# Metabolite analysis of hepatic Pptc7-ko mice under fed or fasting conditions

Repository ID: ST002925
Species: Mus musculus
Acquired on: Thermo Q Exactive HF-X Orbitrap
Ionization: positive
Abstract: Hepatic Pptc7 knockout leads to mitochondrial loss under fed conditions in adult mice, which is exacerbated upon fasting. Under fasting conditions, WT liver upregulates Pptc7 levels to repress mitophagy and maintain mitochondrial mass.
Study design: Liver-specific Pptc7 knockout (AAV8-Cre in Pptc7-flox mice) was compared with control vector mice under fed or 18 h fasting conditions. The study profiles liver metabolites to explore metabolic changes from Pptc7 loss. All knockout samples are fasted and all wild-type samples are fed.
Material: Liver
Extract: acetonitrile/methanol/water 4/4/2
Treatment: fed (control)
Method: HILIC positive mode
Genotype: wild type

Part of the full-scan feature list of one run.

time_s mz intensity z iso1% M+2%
645 790.104 3.5e5 - - -
645 248.149 2.6e5 - - -
645 292.103 2.3e5 - - -
645 255.064 2.3e5 - - -
646 169.058 1.1e6 - - -
646 357.165 7.9e5 - - -
646 205.082 6.9e5 - - -
646 166.053 5.3e5 - - -
646 659.139 4.8e5 - - -
646 247.129 4.5e5 - - -
646 275.135 2.9e5 - - -
646 219.134 2.5e5 - - -
646 431.250 2.3e5 - - -
646 191.040 2.1e5 - - -
647 233.113 2.5e6 1 10 -
647 114.067 2.5e6 - - -
647 88.076 2.0e6 1 5 -
647 269.149 1.2e6 - - -
647 189.087 1.1e6 - - -
647 252.108 1.0e6 - - -
647 173.092 9.9e5 - - -
647 120.102 8.5e5 - - -
647 234.097 8.2e5 - - -
647 133.074 7.5e5 - - -
647 241.049 5.1e5 - - -
647 352.055 3.9e5 - - -
647 140.068 2.3e5 - - -
647 460.269 2.1e5 - - -
647 314.160 1.0e6 - - -
647 104.993 5.1e5 - - -
647 381.159 4.6e5 - - -
647 722.510 4.5e5 - - -
647 90.092 4.1e5 - - -
647 127.087 3.6e5 - - -
647 212.100 2.7e5 - - -
647 374.130 2.7e5 - - -
647 261.127 2.6e5 - - -
647 148.004 2.3e5 - - -
647 167.048 2.1e5 - - -
648 370.098 7.7e5 - - -
648 177.039 7.2e5 - - -
648 708.511 2.4e5 - - -
648 182.032 2.3e5 - - -
648 74.097 9.6e5 - - -
648 240.095 2.6e5 - - -
649 128.082 2.6e6 1 5 -
649 218.114 1.4e6 - - -
649 87.045 1.3e6 - - -
649 263.171 1.0e6 - - -
649 150.095 4.3e5 - - -
650 386.217 2.7e6 1 22 -
650 130.061 9.5e5 - - -
650 224.070 9.3e5 - - -
650 808.539 9.3e5 1 38 -
650 145.661 7.5e5 - - -
650 146.525 7.4e5 - - -
650 396.169 4.0e5 - - -
650 348.202 3.8e5 - - -
650 896.126 2.6e5 - - -
650 362.217 2.5e5 - - -
650 576.074 2.3e5 - - -
650 560.297 2.2e5 - - -
650 163.071 1.6e6 - - -
650 380.155 7.6e5 - - -
650 611.026 5.3e5 - - -
650 305.134 3.4e5 - - -
651 347.156 2.3e6 1 16 -
651 360.202 1.2e6 1 36 -
651 874.146 5.5e5 1 36 -
651 85.029 4.5e5 - - -
651 251.124 4.2e5 - - -
651 699.116 4.2e5 - - -
651 605.017 2.9e5 - - -
651 358.186 2.5e5 - - -
651 146.045 2.3e5 - - -
651 576.199 2.1e5 - - -
651 332.156 1.9e6 1 15 -
651 809.012 1.4e6 1 17 -
651 567.062 6.2e5 1 20 -
651 766.517 5.7e5 1 54 -
651 214.107 3.8e5 - - -
651 307.033 2.7e5 - - -
652 187.108 1.5e6 - - -
652 144.102 1.3e6 - - -
652 97.029 1.2e6 1 6 -
652 642.095 8.1e5 - - -
652 280.139 3.1e5 - - -
653 150.076 1.5e6 - - -
653 247.129 7.2e5 - - -
653 341.146 4.3e5 - - -
653 278.124 3.8e5 - - -
653 672.105 2.6e5 - - -
653 552.063 2.2e6 1 18 -
653 149.058 1.5e6 - - -
653 810.506 1.1e6 1 63 24
653 131.034 7.5e5 - - -
653 426.992 6.7e5 - - -
653 85.029 6.1e5 - - -
653 270.064 5.0e5 - - -
653 125.071 4.9e5 - - -
